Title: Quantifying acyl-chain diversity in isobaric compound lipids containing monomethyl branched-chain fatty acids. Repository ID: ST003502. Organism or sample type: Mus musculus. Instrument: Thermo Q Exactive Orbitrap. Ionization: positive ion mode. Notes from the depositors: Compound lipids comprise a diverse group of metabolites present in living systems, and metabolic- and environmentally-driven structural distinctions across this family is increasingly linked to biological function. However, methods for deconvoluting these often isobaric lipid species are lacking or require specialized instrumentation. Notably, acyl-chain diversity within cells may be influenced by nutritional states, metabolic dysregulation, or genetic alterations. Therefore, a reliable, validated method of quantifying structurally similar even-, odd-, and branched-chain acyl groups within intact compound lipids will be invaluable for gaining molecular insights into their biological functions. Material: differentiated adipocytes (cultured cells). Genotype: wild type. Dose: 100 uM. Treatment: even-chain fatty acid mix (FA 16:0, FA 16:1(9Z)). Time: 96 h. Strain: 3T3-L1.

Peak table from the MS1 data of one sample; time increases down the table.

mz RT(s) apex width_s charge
820.7379 1057 1.5e6 2 1
824.7681 1057 1.0e6 2 -
728.5217 1057 9.2e5 8 1
836.7688 1057 9.1e5 2 1
849.7726 1057 8.5e5 2 -
834.7533 1057 6.1e5 2 -
794.7219 1057 5.5e5 3 -
808.7375 1057 5.4e5 2 -
806.7222 1057 4.5e5 2 -
792.7069 1057 3.9e5 2 1
820.7379 1060 8.6e5 2 -
823.7569 1060 5.4e5 2 -
818.7228 1060 4.1e5 2 -
716.5217 1063 1.1e6 10 1
597.4871 1064 4.9e5 7 1
717.5535 1068 8.8e5 7 1
469.3281 1068 1.6e6 37 -
859.6051 1068 4.4e5 38 1
315.2524 1069 5.5e5 9 1
427.3776 1069 3.6e6 8 1
472.4353 1069 2.0e6 7 1
449.3596 1069 1.2e6 7 -
444.4039 1069 4.7e5 8 1
822.7531 1071 2.3e6 2 1
820.7378 1071 1.9e6 2 1
850.7840 1071 1.9e6 2 1
848.7688 1071 1.8e6 2 1
824.7677 1071 1.2e6 2 1
876.8004 1071 9.6e5 2 1
836.7684 1071 9.2e5 2 1
818.7223 1071 8.3e5 2 1
846.7535 1071 7.7e5 2 1
834.7530 1071 7.5e5 2 1
547.4714 1071 7.0e5 8 -
808.7376 1071 6.1e5 2 1
878.8144 1071 5.7e5 2 1
806.7223 1071 5.4e5 3 1
862.7844 1071 5.4e5 2 1
794.7218 1071 5.4e5 3 1
792.7066 1071 4.9e5 3 1
874.7850 1071 4.5e5 2 1
864.7994 1071 4.4e5 2 1
520.4353 1071 4.3e5 41 -
492.4038 1072 3.7e6 238 1
534.4510 1072 4.4e5 37 -
447.3460 1073 4.2e6 48 1
470.3314 1074 5.0e5 36 -
736.4902 1075 3.4e6 7 1
758.4723 1075 1.0e6 7 1
780.4542 1075 5.2e5 7 1
728.5216 1078 3.8e5 9 1
697.5245 1081 1.4e6 7 1
678.5056 1081 1.0e6 8 1
512.5030 1082 2.6e6 7 1
820.7377 1082 6.5e5 5 1
826.5347 1083 8.7e5 7 1
850.7840 1083 7.3e5 4 1
822.7530 1083 6.5e5 5 1
429.3719 1083 6.3e5 7 1
597.4870 1083 6.2e5 7 1
848.7688 1083 5.7e5 6 1
776.5187 1084 4.0e5 14 1
766.5370 1084 2.7e6 7 1
788.5190 1085 4.6e5 7 1
339.2886 1086 9.0e5 14 1
311.2573 1086 7.9e5 11 -
623.5026 1086 4.7e5 9 1
716.5215 1087 5.2e5 8 1
726.5034 1089 2.6e6 7 1
506.4197 1090 5.6e5 41 -
792.5533 1091 1.1e6 7 1
739.5123 1091 4.9e5 6 1
742.5363 1092 8.5e5 8 1
754.5325 1093 3.6e6 9 1
1453.0688 1093 4.6e5 5 1
753.0200 1094 9.0e5 8 1
820.5064 1094 9.9e5 11 1
1431.0890 1094 7.2e5 5 1
822.7512 1095 2.0e6 3 1
820.7371 1095 1.8e6 3 1
850.7832 1095 1.4e6 3 1
848.7685 1095 1.3e6 3 1
824.7663 1095 9.2e5 4 -
836.7670 1095 7.1e5 5 1
834.7538 1095 6.4e5 6 -
818.7212 1095 6.1e5 6 -
846.7534 1095 5.9e5 4 -
876.7982 1095 5.8e5 4 1
878.8136 1095 4.2e5 6 -
794.7216 1095 3.9e5 7 -
1482.0488 1096 2.0e6 6 1
768.4920 1096 1.6e6 9 1
1117.2831 1096 6.4e5 6 2
611.5029 1096 6.4e5 6 1
520.5080 1097 5.9e5 8 1
682.5608 1097 4.6e5 7 1
1153.7187 1097 2.1e6 7 1
1175.7008 1097 8.6e5 8 1
700.5716 1097 7.1e5 7 -
1510.0842 1098 6.2e5 6 1
830.5680 1098 5.9e5 8 1
794.5535 1098 3.8e5 10 1
461.3616 1099 7.3e5 44 1
802.5341 1100 3.3e6 7 -
784.4873 1101 1.1e6 8 1
712.4899 1101 7.8e5 8 1
724.4905 1102 4.1e5 8 1
608.4640 1106 8.0e5 7 1
469.3278 1107 5.9e5 17 -
720.4954 1107 5.1e5 8 1
662.4745 1107 4.1e5 7 1
573.4869 1107 4.0e5 6 1
429.2393 1108 1.4e6 20 1
750.5056 1108 7.2e5 8 1
531.4068 1108 9.2e5 12 1
814.5339 1109 5.7e5 7 1
677.5578 1109 3.9e5 8 1
792.5523 1110 3.4e6 8 1
778.5342 1110 3.0e6 8 1
742.5368 1111 1.4e6 7 1
710.4718 1112 4.3e6 8 1
732.4538 1112 8.5e5 8 1
1397.9554 1112 3.8e5 6 1
547.4712 1113 1.1e6 7 1
1375.9732 1113 5.0e5 5 1
714.5031 1113 9.0e5 6 1
481.4718 1113 5.9e5 8 1
750.5417 1113 5.5e5 7 1
818.5677 1114 1.3e6 7 1
711.5398 1115 3.9e6 7 1
760.4875 1116 1.6e6 7 1
809.5726 1116 5.4e5 22 1
818.5097 1116 4.3e5 7 1
705.5249 1116 3.8e5 8 1
597.4866 1116 3.8e5 6 1
703.5734 1118 7.7e5 9 1
575.5024 1119 2.1e6 9 1
764.5217 1119 9.8e5 7 1
828.5504 1119 9.6e5 9 1
824.7665 1119 4.2e5 10 -
1498.0827 1119 8.8e5 5 1
881.5144 1120 6.4e5 8 1
1524.0986 1120 4.7e5 7 1
1436.0677 1121 2.4e6 5 1
1194.8167 1121 2.4e6 7 1
859.5312 1121 1.6e6 6 1
876.5576 1121 9.7e5 6 1
756.4937 1121 7.9e5 7 1
1222.8471 1121 5.3e5 6 1
1458.0482 1121 4.9e5 6 1
688.5255 1121 4.3e5 8 -
904.5831 1121 3.9e5 10 1
738.5419 1122 5.4e5 6 1
536.5031 1122 4.0e5 8 1
885.5475 1123 1.5e6 9 1
907.5288 1123 7.6e5 10 -
822.7517 1123 6.6e5 6 1
820.7371 1123 5.2e5 6 -
848.7694 1123 5.0e5 7 1
850.7843 1123 4.9e5 6 -
902.5735 1124 1.2e6 9 1
1462.0831 1124 1.2e6 6 1
741.5518 1125 1.0e6 7 1
720.4966 1125 3.9e5 7 1
750.5048 1126 1.7e6 7 1
1488.0987 1126 1.1e6 5 1
790.5341 1126 1.0e6 8 1
714.5420 1126 8.7e5 9 1
908.5332 1126 4.0e5 10 1
714.5062 1126 3.4e6 8 1
715.5740 1126 3.0e6 7 1
673.5418 1126 1.1e6 6 1
586.4372 1126 9.9e5 7 1
782.5118 1126 7.8e5 7 1
687.5576 1127 1.3e6 8 1
737.5557 1127 4.6e5 8 1
764.5575 1128 1.5e6 6 1
549.4869 1128 1.1e6 8 1
834.5231 1128 4.4e5 8 -
736.4884 1128 4.2e5 10 1
816.5501 1129 7.9e5 7 1
690.5403 1129 3.8e5 8 1
776.5213 1130 1.7e6 6 1
746.5107 1131 1.0e6 7 1
820.5823 1132 4.5e5 8 1
708.4957 1133 1.6e6 6 1
760.4870 1133 1.8e6 7 1
716.5551 1133 9.4e5 8 1
782.4704 1133 4.1e5 6 1
731.5411 1135 1.0e6 7 -
786.5035 1135 9.6e5 8 1
587.5024 1135 5.6e5 10 1
313.2729 1135 4.6e5 11 1
686.5557 1136 5.4e5 7 -
734.5121 1136 4.4e5 7 1
776.5557 1137 5.4e5 6 1
694.4950 1137 5.3e5 7 1
767.5753 1137 5.3e5 8 1
607.3904 1137 4.5e5 7 1
698.4724 1138 4.7e5 7 1
